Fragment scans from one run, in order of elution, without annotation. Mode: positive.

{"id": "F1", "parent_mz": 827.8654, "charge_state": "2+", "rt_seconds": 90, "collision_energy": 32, "ms2": {"827.8591": 9999, "129.1024": 1107, "216.0977": 599, "195.0872": 585, "709.8270": 561, "819.3669": 535, "775.3486": 511, "775.8506": 435, "766.3449": 375, "766.8351": 332, "710.3214": 305, "181.0609": 303, "226.1222": 296, "331.1268": 278, "819.8559": 262, "818.8555": 257, "209.0936": 256, "244.0947": 210, "167.0919": 194, "314.1289": 187, "919.3637": 183, "725.2817": 180, "266.1613": 170, "930.4373": 168, "199.0718": 167, "782.3005": 157, "225.1042": 150, "178.0606": 143}}

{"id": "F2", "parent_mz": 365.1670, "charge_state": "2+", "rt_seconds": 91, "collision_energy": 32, "ms2": {"70.0652": 9999, "116.0707": 6347, "87.0553": 4531, "88.0394": 2020, "348.1404": 1736, "501.2403": 1548, "98.0238": 1255, "184.0719": 1186, "386.2138": 1042, "615.2664": 948, "70.0290": 883, "112.0870": 821, "212.0673": 812, "339.6281": 778, "318.6218": 763, "581.2048": 689, "196.0614": 673, "255.1087": 634, "356.6547": 623, "195.0407": 605, "291.1069": 558, "598.2362": 555, "167.0457": 547, "229.0934": 511, "327.1402": 498, "308.1329": 494, "348.6432": 482, "466.1663": 418}}

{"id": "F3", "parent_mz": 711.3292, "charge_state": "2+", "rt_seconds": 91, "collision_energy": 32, "ms2": {"711.3317": 9999, "110.0714": 5522, "209.1397": 2981, "237.1345": 1423, "164.1184": 1401, "1185.5303": 731, "770.3887": 721, "702.3296": 617, "702.8174": 594, "647.2820": 543, "518.3087": 535, "138.0664": 417, "334.1511": 351, "390.2092": 342, "352.1625": 316, "253.0926": 314, "652.2733": 309, "1070.5052": 302, "1186.5038": 300, "647.7842": 247, "192.1132": 234, "642.2936": 230, "210.1436": 205, "1057.4272": 198, "1284.5894": 187, "642.8066": 179, "703.3077": 168, "643.3048": 167}}

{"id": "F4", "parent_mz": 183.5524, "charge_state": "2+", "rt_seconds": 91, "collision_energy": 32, "ms2": {"137.0791": 9999, "166.0581": 5854, "124.0476": 2863, "148.0475": 1926, "120.0527": 1605, "136.0758": 1504, "123.0442": 884, "138.0818": 548, "167.0601": 510, "119.0494": 328}}

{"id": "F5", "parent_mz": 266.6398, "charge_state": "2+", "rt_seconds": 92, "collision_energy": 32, "ms2": {"110.0714": 9999, "183.1129": 9784, "84.0444": 8139, "156.0768": 5956, "72.0808": 5839, "276.6298": 4965, "285.6353": 4521, "70.0652": 2434, "102.0551": 2026, "326.1642": 1909, "112.0867": 1876, "184.1105": 1592, "238.0381": 1577, "335.1676": 1550, "286.1412": 1450, "277.1294": 1439, "249.0970": 1219, "367.2078": 1063, "415.1947": 987, "138.0918": 972, "185.1033": 964, "239.1495": 893, "155.1174": 787, "60.0560": 779, "396.1536": 771, "387.1965": 771, "254.7899": 732, "221.1030": 654}}

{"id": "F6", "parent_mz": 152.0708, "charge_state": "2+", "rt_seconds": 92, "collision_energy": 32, "ms2": {"110.0352": 9999, "154.0248": 8941, "136.0143": 5907, "120.0809": 3370, "110.0712": 2802, "156.0769": 1399, "124.0509": 1216, "122.5578": 775, "128.0457": 457, "103.0542": 410, "96.0555": 402}}

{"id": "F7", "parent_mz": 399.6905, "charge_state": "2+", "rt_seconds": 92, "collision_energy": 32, "ms2": {"399.6906": 9999, "110.0714": 9169, "156.0770": 6108, "390.6854": 4218, "183.1129": 2087, "391.1858": 1487, "84.0445": 1389, "102.0550": 1288, "335.1696": 1263, "201.1237": 1262, "72.0810": 1141, "112.0869": 823, "643.3046": 809, "70.0652": 674, "367.6826": 653, "267.1078": 622, "241.1302": 600, "615.3084": 595, "514.2630": 563, "385.2198": 533, "486.2672": 531, "115.0866": 513, "249.0969": 479, "376.6857": 470, "367.2085": 449, "285.1183": 400, "211.1079": 396, "221.1033": 374}}

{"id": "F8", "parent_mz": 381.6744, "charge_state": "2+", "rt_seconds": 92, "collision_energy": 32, "ms2": {"372.6693": 9999, "136.0758": 6240, "110.0715": 3462, "247.1068": 3349, "373.1706": 3049, "84.0445": 2912, "195.0880": 2607, "102.0550": 2477, "167.0924": 1622, "84.0808": 1614, "129.1022": 1544, "276.1564": 1389, "470.2394": 1188, "265.1177": 1094, "148.0602": 999, "178.0609": 994, "363.6644": 845, "202.0869": 840, "441.1909": 814, "275.1017": 714, "235.6214": 684, "288.1441": 641, "364.1641": 592, "317.1541": 566, "323.1815": 509, "259.1294": 495, "122.0715": 464, "308.1494": 463}}

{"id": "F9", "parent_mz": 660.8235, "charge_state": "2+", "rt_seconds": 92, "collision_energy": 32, "ms2": {"660.8238": 9999, "129.1024": 2237, "105.0660": 1605, "216.0979": 1599, "234.1088": 915, "147.0768": 683, "186.1233": 525, "130.0501": 514, "181.0610": 495, "199.0715": 449, "652.3158": 449, "651.8204": 401, "419.2240": 384, "240.1369": 377, "231.0979": 340, "587.7891": 332, "618.3191": 296, "217.0806": 286, "317.1455": 282, "1105.5551": 246, "553.2794": 244, "203.1023": 240, "299.1365": 235, "746.4215": 201, "164.0341": 173, "102.0551": 171, "544.2715": 168, "1087.5522": 167}}

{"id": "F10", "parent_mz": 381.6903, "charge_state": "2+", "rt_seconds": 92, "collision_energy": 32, "ms2": {"372.6692": 9999, "136.0758": 6869, "110.0715": 4128, "247.1061": 3474, "373.1699": 3471, "381.6879": 3359, "84.0445": 3061, "195.0878": 2959, "102.0549": 2885, "84.0807": 1918, "276.1558": 1907, "129.1022": 1656, "167.0931": 1517, "265.1186": 1258, "202.0874": 1116, "470.2358": 1083, "178.0618": 1070, "363.6616": 965, "148.0603": 844, "275.1016": 778, "235.6239": 687, "308.1504": 664, "441.1961": 661, "435.1984": 579, "364.1624": 549, "130.0508": 540, "150.0669": 532, "122.0722": 507}}

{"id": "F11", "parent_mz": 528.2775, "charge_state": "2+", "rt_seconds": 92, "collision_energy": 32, "ms2": {"528.2784": 9999, "129.1023": 6386, "519.2731": 5590, "519.7715": 2651, "110.0715": 2091, "84.0809": 2003, "556.2808": 1651, "147.0766": 1426, "419.2263": 1222, "195.0860": 1211, "234.1087": 1210, "130.0501": 1178, "84.0444": 1086, "186.1240": 851, "323.1810": 688, "399.2349": 620, "102.0551": 564, "482.2639": 557, "217.0796": 507, "240.1342": 491, "231.0963": 459, "464.2559": 455, "510.7589": 450, "500.2710": 432, "251.1495": 429, "362.2014": 426, "463.7576": 401, "669.3682": 390}}

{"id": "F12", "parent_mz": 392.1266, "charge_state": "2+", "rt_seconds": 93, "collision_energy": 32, "ms2": {"392.1265": 9999, "254.0110": 6332, "70.0653": 5556, "87.0555": 5200, "286.0865": 4135, "116.0706": 3984, "334.5957": 3806, "277.5761": 3740, "254.1233": 3650, "383.6150": 3264, "196.0597": 3034, "326.0783": 2561, "383.1229": 2232, "320.5991": 2167, "308.0412": 1920, "277.0804": 1908, "152.0711": 1849, "335.0929": 1693, "112.0878": 1675, "268.5687": 1665, "255.0178": 1645, "285.5826": 1625, "269.0630": 1357, "348.0108": 1337, "398.0389": 1324, "149.0230": 1307, "375.1012": 1229, "192.0113": 1228}}

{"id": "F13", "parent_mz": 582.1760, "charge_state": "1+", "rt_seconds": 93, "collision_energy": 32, "ms2": {"401.1019": 9999, "238.0386": 4399, "256.0489": 1616, "220.0285": 1438, "165.9931": 858, "147.9821": 637, "192.0335": 555, "356.0791": 501}}

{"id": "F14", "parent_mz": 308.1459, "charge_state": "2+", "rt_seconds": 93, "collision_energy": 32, "ms2": {"70.0654": 9999, "247.0433": 5507, "87.0553": 5165, "116.0704": 4689, "88.0393": 3872, "501.2241": 2325, "244.9942": 2142, "136.0757": 2021, "98.0246": 1877, "246.0636": 1858, "466.1731": 1782, "254.0127": 1775, "302.7758": 1760, "215.7030": 1755, "238.0158": 1720, "352.1268": 1677, "386.2009": 1577, "467.1514": 1542, "369.1542": 1343, "500.2192": 1305, "70.0288": 1260, "202.9826": 1228, "89.9666": 1153}}

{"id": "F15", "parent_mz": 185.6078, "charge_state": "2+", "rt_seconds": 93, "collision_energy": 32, "ms2": {"168.0630": 9999, "137.0793": 8900, "126.0542": 7240, "139.0841": 6054, "138.0555": 2302, "150.0524": 2081, "138.0820": 2079, "144.0656": 2014, "84.0445": 1490, "120.0527": 1449, "124.0480": 1322, "125.0495": 1310, "136.0758": 1166, "122.0572": 985, "148.0476": 870, "98.0599": 512, "92.0576": 433, "167.0584": 426, "121.0550": 422, "123.0438": 411, "169.0644": 369, "96.0436": 315}}

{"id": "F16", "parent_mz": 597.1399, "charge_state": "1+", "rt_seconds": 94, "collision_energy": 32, "ms2": {"326.0708": 9999, "417.0737": 8119, "372.0756": 5756, "55.9347": 4047, "342.0144": 3105, "254.0112": 2690, "309.0155": 2423, "136.0764": 2221, "132.0450": 1999, "71.9294": 1791, "114.9714": 1636, "238.0156": 1559, "72.9374": 1206, "192.0105": 1139, "208.0077": 1049, "371.0703": 1016, "110.0718": 951, "399.0604": 886, "222.9922": 864, "305.9969": 853, "234.9958": 828, "266.0352": 790, "182.0819": 770, "90.9480": 723, "195.9808": 713, "176.9885": 703, "107.0488": 696, "181.9671": 695}}

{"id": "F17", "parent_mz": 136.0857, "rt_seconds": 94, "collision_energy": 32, "ms2": {"91.0543": 9999, "119.0493": 6752, "118.0657": 490, "109.0646": 318, "107.0492": 309, "92.0575": 302}}

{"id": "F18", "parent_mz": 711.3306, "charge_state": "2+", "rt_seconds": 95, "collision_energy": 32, "ms2": {"711.3347": 9999, "110.0717": 5205, "209.1400": 3056, "237.1347": 1659, "164.1195": 1207, "518.3026": 954, "702.3206": 884, "1185.4678": 795, "702.8100": 773, "182.0810": 666, "647.2928": 554, "150.1204": 526, "204.0869": 524, "858.1918": 472, "770.3959": 463, "253.0948": 456}}

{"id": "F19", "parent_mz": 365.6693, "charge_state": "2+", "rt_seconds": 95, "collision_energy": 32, "ms2": {"70.0653": 9999, "116.0707": 7138, "87.0554": 4450, "501.2423": 2103, "88.0395": 2090, "98.0240": 1424, "184.0706": 1247, "348.1409": 1216, "615.2667": 1153, "212.0662": 1063, "386.2117": 1028, "70.0292": 967, "255.1108": 881, "581.2020": 820, "196.0613": 817, "318.6237": 800, "339.6280": 722, "112.0873": 719, "466.1678": 697, "195.0394": 622, "308.1364": 575, "142.0621": 573, "167.0466": 559, "598.2324": 554, "483.1917": 538, "539.1873": 509, "580.2030": 480, "195.0772": 469}}

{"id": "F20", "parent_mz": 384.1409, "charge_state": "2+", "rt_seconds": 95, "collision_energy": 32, "ms2": {"384.1409": 9999, "375.1359": 7031, "254.1250": 4475, "284.0667": 3764, "375.6344": 2920, "70.0652": 1948, "267.0396": 1894, "269.0966": 1875, "335.6157": 1365, "195.0774": 1226, "326.6076": 1213, "366.6234": 1144, "269.5900": 987, "268.0239": 918, "310.0846": 912, "318.6013": 873, "309.5960": 819, "327.1023": 752, "251.0350": 746, "381.0834": 707, "260.5825": 688, "399.0945": 628, "269.0420": 596, "152.9961": 548, "87.0552": 533, "140.0830": 522, "367.1239": 468, "318.0983": 460}}

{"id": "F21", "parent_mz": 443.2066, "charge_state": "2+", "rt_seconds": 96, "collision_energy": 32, "ms2": {"443.2068": 9999, "110.0715": 9301, "434.2019": 3330, "376.6878": 2055, "390.6848": 2037, "367.6838": 1553, "183.1131": 1394, "643.3069": 1197, "434.7014": 1178, "201.1234": 933, "102.0549": 930, "84.0445": 849, "378.6858": 846, "399.6916": 800, "615.3082": 732, "72.0808": 701, "425.1956": 696, "514.2618": 644, "391.1853": 643, "486.2683": 587, "112.0869": 576, "368.1860": 541, "377.1888": 521, "385.2189": 518, "241.1295": 514, "243.1079": 489, "225.0987": 434, "70.0652": 422}}

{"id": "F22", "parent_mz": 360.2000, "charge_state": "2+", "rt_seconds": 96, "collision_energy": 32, "ms2": {"84.0809": 9999, "129.1024": 6576, "360.2010": 6396, "86.0965": 4121, "351.6880": 3139, "315.1338": 2898, "106.0503": 1616, "244.1301": 1177, "226.1207": 975, "299.1673": 848, "373.1729": 773, "293.6815": 759, "352.1871": 750, "254.1166": 745, "285.1680": 718, "355.1612": 666, "237.0912": 659, "307.6805": 656, "269.1302": 627, "235.0750": 603, "337.1488": 560, "501.2664": 525, "198.1239": 500, "298.1065": 466, "486.2548": 461, "283.0959": 458, "462.2578": 434, "219.1336": 427}}

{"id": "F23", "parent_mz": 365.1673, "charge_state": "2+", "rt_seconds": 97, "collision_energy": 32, "ms2": {"70.0653": 9999, "116.0707": 8173, "87.0553": 5000, "501.2382": 2342, "88.0397": 2018, "348.1405": 2009, "615.2653": 1529, "386.2113": 1506, "98.0235": 1489, "184.0729": 1350, "112.0870": 1218, "70.0292": 1209, "581.2026": 1167, "212.0660": 1007, "339.6256": 911, "318.6227": 909, "356.6553": 868, "196.0632": 825, "327.1367": 801, "255.1081": 757, "195.0410": 671, "348.6465": 656, "614.2468": 637, "272.1360": 635, "500.2245": 584, "291.1140": 563, "436.8808": 544, "229.0936": 522}}

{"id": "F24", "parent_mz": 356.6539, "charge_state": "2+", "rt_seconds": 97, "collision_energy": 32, "ms2": {"70.0653": 9999, "116.0707": 4777, "182.0820": 3015, "88.0394": 2595, "136.0757": 2123, "87.0558": 2096, "110.0715": 2055, "165.0549": 1927, "227.0668": 1754, "181.0611": 1731, "84.0442": 1692, "130.0501": 1512, "102.0554": 1450, "199.0714": 939, "70.0288": 922, "196.0601": 790, "98.0230": 788, "112.0868": 762, "598.2310": 761, "338.0967": 713, "209.0546": 675, "386.2084": 667, "291.1018": 654, "581.1937": 652, "348.1438": 567, "136.0393": 556, "84.0805": 530, "255.1097": 527}}

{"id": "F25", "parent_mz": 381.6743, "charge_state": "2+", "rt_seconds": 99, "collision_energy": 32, "ms2": {"372.6692": 9999, "136.0759": 6093, "110.0712": 3479, "247.1067": 3244, "373.1701": 3117, "195.0882": 2707, "84.0445": 2427, "102.0550": 2407, "167.0923": 1761, "84.0810": 1695, "276.1538": 1500, "129.1021": 1404, "265.1175": 1180, "178.0616": 1095, "470.2362": 1027, "148.0609": 896, "202.0882": 843, "323.0446": 784, "363.6659": 728, "275.1032": 612, "441.1931": 597, "435.2000": 595, "122.0721": 546, "317.1551": 534, "323.1794": 528, "130.0506": 491, "413.2166": 490, "349.6693": 465}}

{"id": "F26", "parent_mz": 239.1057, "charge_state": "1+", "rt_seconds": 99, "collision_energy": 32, "ms2": {"239.1034": 9999, "195.0742": 5434, "142.0476": 3496, "98.0215": 801, "131.1184": 611}}

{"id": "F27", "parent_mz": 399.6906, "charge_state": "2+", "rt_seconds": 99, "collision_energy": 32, "ms2": {"399.6913": 9999, "110.0714": 8622, "156.0770": 5717, "390.6853": 3383, "183.1137": 1681, "391.1814": 1543, "84.0443": 1420, "201.1223": 1391, "102.0550": 1175, "335.1667": 1172, "72.0810": 1167, "70.0653": 729, "643.3090": 715, "112.0870": 676, "385.2250": 621, "367.6853": 599, "156.1037": 589, "241.1299": 584, "376.6900": 578, "486.2663": 572, "267.1109": 512, "367.2066": 474, "335.6715": 459, "211.1073": 454, "115.0862": 452, "514.2608": 431, "615.2991": 430, "285.1174": 406}}

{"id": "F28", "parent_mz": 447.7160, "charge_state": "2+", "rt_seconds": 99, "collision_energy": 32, "ms2": {"110.0713": 9999, "84.0805": 3130, "187.1446": 3042, "359.1983": 2868, "84.0444": 2239, "129.1027": 2196, "173.1286": 1741, "403.2150": 1568, "130.0871": 1407, "525.5757": 1338, "447.7100": 1296, "301.1318": 1026, "195.0880": 960, "86.0962": 954, "102.0556": 879, "74.0596": 782, "390.1755": 771, "136.0752": 737, "68.2132": 646, "283.2390": 641, "525.2420": 635}}

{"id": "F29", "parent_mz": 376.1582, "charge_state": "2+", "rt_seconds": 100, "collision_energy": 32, "ms2": {"376.1581": 9999, "134.0271": 4184, "327.6332": 1199, "110.0714": 929, "70.0652": 574, "127.0625": 543, "88.0215": 531, "367.6471": 528, "250.0743": 489, "386.2133": 429, "195.0862": 426, "366.1024": 377, "328.1338": 335, "729.3219": 330, "116.0702": 302, "211.0818": 297, "318.6275": 272, "110.0349": 260, "87.0554": 254, "128.0452": 240, "500.2212": 203, "112.0863": 193, "368.1457": 193, "359.1054": 178, "294.1157": 168, "184.0722": 161, "155.9743": 159, "196.0604": 150}}

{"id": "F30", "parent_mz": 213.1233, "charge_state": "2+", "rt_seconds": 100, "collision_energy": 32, "ms2": {"70.0652": 9999, "213.1242": 9154, "116.0706": 3725, "110.0716": 1880, "183.9122": 774, "196.0582": 592, "84.0811": 539, "88.0759": 427, "171.0776": 414, "156.0776": 319, "55.9347": 310}}

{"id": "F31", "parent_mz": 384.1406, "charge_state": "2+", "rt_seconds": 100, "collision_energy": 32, "ms2": {"384.1414": 9999, "375.1361": 6948, "254.1249": 4362, "284.0667": 3161, "375.6336": 2575, "269.0967": 2065, "267.0401": 1805, "70.0652": 1673, "269.5905": 1232, "366.6234": 1135, "195.0760": 1108, "335.6170": 971, "309.5961": 882, "310.0840": 857, "268.0263": 766, "260.5826": 744, "381.0835": 637, "326.6107": 630, "399.0940": 614, "269.0410": 610, "318.5975": 598, "152.9976": 582, "251.0356": 568, "327.1080": 503, "466.2010": 409, "318.0995": 385, "261.5851": 377, "87.0551": 375}}

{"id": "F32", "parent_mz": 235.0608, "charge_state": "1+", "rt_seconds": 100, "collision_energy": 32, "ms2": {"235.0613": 9999, "102.0548": 413, "174.9978": 342, "110.0711": 339, "84.0442": 330, "216.9899": 301, "217.0473": 279, "70.0650": 249, "167.0916": 169, "159.9756": 161, "218.1967": 153}}

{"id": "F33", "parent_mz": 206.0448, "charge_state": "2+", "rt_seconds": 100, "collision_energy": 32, "ms2": {"191.9711": 9999, "84.0446": 9574, "177.9559": 8842, "145.9664": 5942, "116.0529": 5839, "188.0021": 4079, "127.9569": 4008, "183.5348": 3381, "159.9457": 3303, "163.9769": 2196, "203.0337": 2160, "211.0396": 2112, "192.5400": 2018, "162.0937": 1987, "141.9362": 1838, "102.0553": 1706, "88.0214": 1523, "174.0190": 1410, "90.9479": 1373, "107.0492": 1330, "83.9300": 1310, "193.0280": 1262, "126.0543": 1256, "85.0281": 1225, "124.0083": 1155, "147.5451": 1107, "175.9630": 1032, "56.7691": 955}}

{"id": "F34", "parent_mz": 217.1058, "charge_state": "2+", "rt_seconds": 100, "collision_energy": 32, "ms2": {"116.0707": 9999, "74.0601": 2396, "199.1081": 876, "70.0653": 568, "84.0446": 320}}

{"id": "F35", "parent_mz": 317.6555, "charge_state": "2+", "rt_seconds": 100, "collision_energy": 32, "ms2": {"136.0758": 9999, "129.1024": 5053, "84.0445": 4482, "317.6560": 3540, "84.0808": 2697, "195.0876": 1982, "110.0720": 1976, "118.0864": 1409, "378.1972": 1146, "308.6447": 1135, "470.2357": 1091, "102.0549": 1081, "229.1183": 930, "276.1539": 902, "167.0905": 900, "119.0493": 896, "106.0495": 884, "178.0609": 867, "507.2359": 855, "56.0497": 853, "116.0701": 848, "137.0787": 785, "184.9637": 780, "91.0544": 743, "226.9737": 729, "295.6432": 672, "413.2135": 666, "238.9753": 663}}

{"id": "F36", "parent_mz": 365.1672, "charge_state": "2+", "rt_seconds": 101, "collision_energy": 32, "ms2": {"70.0652": 9999, "116.0706": 6479, "87.0554": 4401, "88.0395": 1826, "501.2452": 1710, "348.1407": 1705, "615.2585": 1148, "98.0235": 1127, "386.2112": 1052, "184.0716": 1042, "70.0288": 1018, "339.6263": 987, "212.0669": 848, "318.6212": 832, "196.0606": 764, "291.1137": 732, "598.2316": 668, "112.0866": 641, "348.6357": 550, "327.1373": 547, "581.2057": 525, "255.1094": 519, "597.2316": 510, "195.0415": 487, "580.2053": 487, "142.0610": 470, "229.0910": 465, "356.6555": 464}}

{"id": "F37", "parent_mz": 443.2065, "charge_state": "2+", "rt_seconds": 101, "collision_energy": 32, "ms2": {"443.2064": 9999, "110.0714": 9032, "434.2011": 3484, "376.6878": 1846, "390.6855": 1791, "367.6826": 1638, "434.7009": 1286, "183.1125": 1269, "643.3021": 1022, "201.1234": 937, "102.0550": 845, "399.6909": 842, "425.1924": 778, "615.3123": 763, "378.6863": 747, "486.2708": 731, "368.1872": 664, "84.0443": 643, "391.1860": 621, "514.2662": 583, "72.0811": 560, "377.1899": 547, "385.2197": 526, "225.0968": 520, "243.1092": 498, "211.1073": 480, "381.6789": 456, "112.0866": 431}}

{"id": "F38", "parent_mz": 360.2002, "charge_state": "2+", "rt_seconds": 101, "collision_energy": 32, "ms2": {"84.0808": 9999, "129.1024": 6699, "360.2003": 5331, "86.0964": 3986, "351.6870": 2257, "106.0499": 1682, "244.1296": 1186, "226.1190": 1182, "113.0346": 939, "373.1702": 837, "355.1607": 703, "299.1677": 661, "198.1244": 622, "285.1660": 606, "307.6794": 573, "352.1880": 548, "293.6806": 520, "337.1493": 485, "60.0447": 467, "85.0842": 414, "486.2577": 406, "468.2443": 357, "101.1073": 356, "130.1054": 354, "462.2536": 348, "356.1504": 328, "316.0328": 315, "204.0176": 311}}

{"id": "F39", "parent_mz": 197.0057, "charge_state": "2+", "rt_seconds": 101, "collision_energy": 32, "ms2": {"152.0702": 9999, "197.0039": 3332, "187.0035": 2448, "169.0968": 2414, "130.9819": 2278, "165.5002": 2175, "167.0792": 1797, "84.9598": 1731, "332.0445": 1006, "168.9944": 1005, "132.9589": 972, "58.0890": 951, "64.9429": 844}}

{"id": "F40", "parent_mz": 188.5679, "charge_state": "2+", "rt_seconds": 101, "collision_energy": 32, "ms2": {"166.0571": 9999, "142.1229": 9340, "110.0351": 8866, "88.0217": 6440, "128.0458": 4309, "134.0269": 4077, "144.0790": 2325, "173.9939": 1982, "174.9885": 1891, "128.0704": 1653, "100.0758": 1507, "56.0498": 1348, "72.0808": 1203, "170.9915": 1177, "84.9599": 1027, "166.5603": 1008, "157.0523": 1007, "170.9145": 911, "142.0865": 835, "85.0291": 800, "117.0744": 752, "116.0714": 714, "126.0536": 677, "127.0614": 656, "124.1128": 654, "73.9667": 603, "258.9637": 591}}

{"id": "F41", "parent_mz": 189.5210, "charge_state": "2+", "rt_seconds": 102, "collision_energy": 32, "ms2": {"102.0554": 9999, "159.5113": 8393, "130.0495": 7045, "166.5184": 5180, "110.0349": 4462, "128.0452": 4404, "88.0216": 4357, "172.0974": 4226, "174.9885": 4223, "166.0569": 4052, "134.5100": 4045, "84.0441": 4023, "144.1023": 3750, "100.0758": 3547, "144.0639": 3383, "202.9855": 3379, "145.5139": 3288, "184.9765": 2817, "189.5214": 2566, "170.9903": 2524, "85.0279": 2499, "136.5092": 2397, "134.0277": 2324, "166.5588": 2274, "140.9865": 2270, "157.5136": 2256, "56.0498": 2134, "175.9599": 1913}}

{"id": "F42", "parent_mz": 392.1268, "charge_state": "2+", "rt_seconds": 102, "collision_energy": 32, "ms2": {"392.1251": 9999, "70.0653": 6205, "334.5958": 5483, "87.0553": 5034, "286.0862": 4143, "254.1257": 3816, "116.0710": 3574, "383.6189": 3178, "383.1219": 3086, "277.5752": 3051, "196.0609": 3039, "308.0421": 2707, "326.0767": 2688, "335.0929": 2425, "277.0799": 2269, "320.5965": 2042, "269.0621": 2015, "152.0702": 1961, "149.0232": 1835, "374.6106": 1493, "255.0177": 1463, "321.1008": 1450, "112.0874": 1444, "268.5675": 1400, "312.0854": 1369, "285.5848": 1365, "398.0413": 1306, "282.5678": 1267}}

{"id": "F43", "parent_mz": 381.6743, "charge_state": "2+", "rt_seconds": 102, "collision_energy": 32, "ms2": {"372.6693": 9999, "136.0758": 6557, "110.0714": 3872, "373.1697": 3352, "247.1073": 3305, "84.0444": 2744, "195.0875": 2622, "102.0551": 2380, "276.1556": 1745, "84.0809": 1699, "167.0927": 1691, "129.1021": 1675, "265.1166": 1135, "470.2361": 1133, "202.0867": 1008, "363.6638": 995, "178.0616": 887, "148.0595": 870, "275.1039": 655, "136.9314": 633, "441.1880": 604, "308.1498": 583, "235.6220": 575, "317.1532": 545, "364.1633": 529, "323.1814": 510, "266.1603": 494, "207.1116": 489}}

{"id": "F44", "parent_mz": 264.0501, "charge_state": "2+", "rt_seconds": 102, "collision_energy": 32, "ms2": {"168.9922": 9999, "150.9818": 9415, "133.0498": 7941, "113.0346": 6404, "115.0392": 5109, "223.0026": 4728, "110.9756": 4586, "57.0338": 4274, "85.0284": 4251, "211.0029": 3841, "281.0204": 3575, "73.0285": 3266, "187.0027": 3052, "395.0487": 2952, "208.0360": 2358, "198.0285": 2345, "253.0134": 2341, "55.0181": 2198, "69.0337": 2040, "241.0142": 2032, "301.0327": 2007, "207.0378": 1790, "98.9749": 1631, "97.0282": 1537, "170.9973": 1535, "235.0032": 1402, "229.0121": 1384, "283.0247": 1302}}

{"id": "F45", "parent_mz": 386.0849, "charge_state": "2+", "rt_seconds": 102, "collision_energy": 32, "ms2": {"264.0511": 9999, "133.0496": 6674, "395.0508": 6352, "263.0085": 5893, "113.0346": 4655, "208.0368": 3066, "115.0391": 2920, "198.0294": 2790, "168.9923": 2663, "150.9816": 2529, "223.0020": 2417, "85.0285": 2180, "57.0337": 2098, "264.5517": 1671, "211.0025": 1666, "207.0346": 1623, "281.0201": 1535, "283.0237": 1446, "110.9755": 1385, "301.0343": 1351, "73.0284": 1255, "97.0287": 984, "413.0630": 976, "253.0129": 975, "55.0182": 948, "396.0515": 770, "187.0029": 674, "103.0391": 622}}

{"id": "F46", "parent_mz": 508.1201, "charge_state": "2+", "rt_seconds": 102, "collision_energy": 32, "ms2": {"264.0505": 9999, "395.0508": 3105, "113.0346": 2746, "133.0496": 2573, "263.0086": 2298, "264.5519": 1616, "208.0367": 1152, "115.0390": 1069, "198.0291": 1036, "223.0023": 867, "85.0285": 815, "168.9919": 717, "211.0029": 706, "527.0945": 695, "413.0637": 642, "283.0234": 630, "150.9813": 599, "281.0197": 576, "301.0351": 564, "207.0344": 529, "386.0834": 519, "73.0284": 390, "253.0122": 357, "396.0516": 341, "320.0623": 334, "110.9753": 333, "545.1016": 319}}

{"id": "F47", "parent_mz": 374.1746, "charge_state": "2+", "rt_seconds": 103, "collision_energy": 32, "ms2": {"147.0765": 9999, "374.1746": 8915, "136.0757": 6962, "130.0500": 6816, "129.1024": 4951, "195.0876": 3708, "84.0444": 3659, "365.6626": 2951, "110.0713": 2910, "148.0796": 2890, "84.0808": 2773, "101.0709": 2330, "310.1405": 2130, "102.0549": 1704, "131.0531": 1645, "70.0289": 1538, "365.1701": 1537, "167.0927": 1442, "504.2246": 1380, "438.2144": 1224, "228.0695": 1182, "316.6604": 1155, "178.0597": 1117, "358.1518": 1094, "301.1333": 811, "311.1004": 791, "182.0651": 710, "181.0617": 705}}

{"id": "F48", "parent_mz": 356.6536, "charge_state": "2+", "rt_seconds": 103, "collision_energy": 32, "ms2": {"70.0653": 9999, "116.0706": 5073, "88.0393": 1847, "87.0555": 1842, "110.0711": 1146, "84.0444": 1092, "181.0610": 847, "70.0289": 765, "112.0870": 765, "598.2349": 763, "348.1381": 694, "102.0552": 687, "227.0652": 664, "196.0612": 659, "291.1025": 644, "581.2004": 643, "339.6272": 620, "255.1066": 615, "130.0497": 597, "98.0236": 581, "299.6156": 517, "209.0559": 496, "386.2126": 489, "199.0713": 434, "339.1291": 434, "580.2164": 422, "356.6567": 397, "466.1766": 368}}

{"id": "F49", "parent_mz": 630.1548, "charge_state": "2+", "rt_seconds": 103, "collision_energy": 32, "ms2": {"264.0505": 9999, "386.0858": 2890, "395.0508": 2566, "113.0347": 2323, "133.0495": 1899, "263.0088": 1553, "264.5518": 1466, "208.0364": 908, "386.5862": 773, "198.0295": 769, "320.0643": 760, "115.0389": 745, "527.0940": 707, "443.2085": 625, "281.0195": 615, "223.0024": 612, "413.0597": 562, "207.0352": 521, "545.1058": 449, "301.0328": 428, "283.0219": 407, "443.7099": 392, "168.9921": 383, "211.0026": 375, "253.0134": 345, "241.0129": 301}}

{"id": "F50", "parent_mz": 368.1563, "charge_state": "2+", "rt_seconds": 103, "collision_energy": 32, "ms2": {"249.0982": 9999, "221.1033": 9042, "368.1562": 8598, "350.1456": 7045, "110.0714": 4184, "176.0818": 2944, "267.1091": 1323, "204.0767": 983, "239.1136": 759, "166.0621": 715}}

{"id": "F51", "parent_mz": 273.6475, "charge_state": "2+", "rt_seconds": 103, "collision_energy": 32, "ms2": {"129.1024": 9999, "70.0288": 8114, "258.1434": 5707, "72.0809": 5454, "226.1191": 4389, "431.2655": 4189, "84.0810": 3974, "147.1124": 2842, "101.0713": 2654, "257.1606": 2629, "130.0865": 2502, "145.0622": 2256, "173.0569": 2126, "157.0983": 1924, "275.1718": 1839, "240.1369": 1722, "74.0239": 1658, "374.2386": 1289, "273.6502": 1277, "84.0449": 1222, "256.1287": 1091, "228.1315": 1069, "127.0516": 1063, "432.2621": 882, "259.1526": 762, "239.1505": 746, "121.0285": 742, "129.0667": 690}}

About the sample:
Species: Homo sapiens
MS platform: Thermo Q Exactive HF-X Orbitrap
Material: seminal plasma
Birth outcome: Not-live birth
Clinical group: normal semen quality
This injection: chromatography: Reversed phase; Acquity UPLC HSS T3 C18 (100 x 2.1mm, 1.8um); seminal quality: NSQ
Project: Sperm Environmental Epigenetics and Development Study (SEEDS)
Accession: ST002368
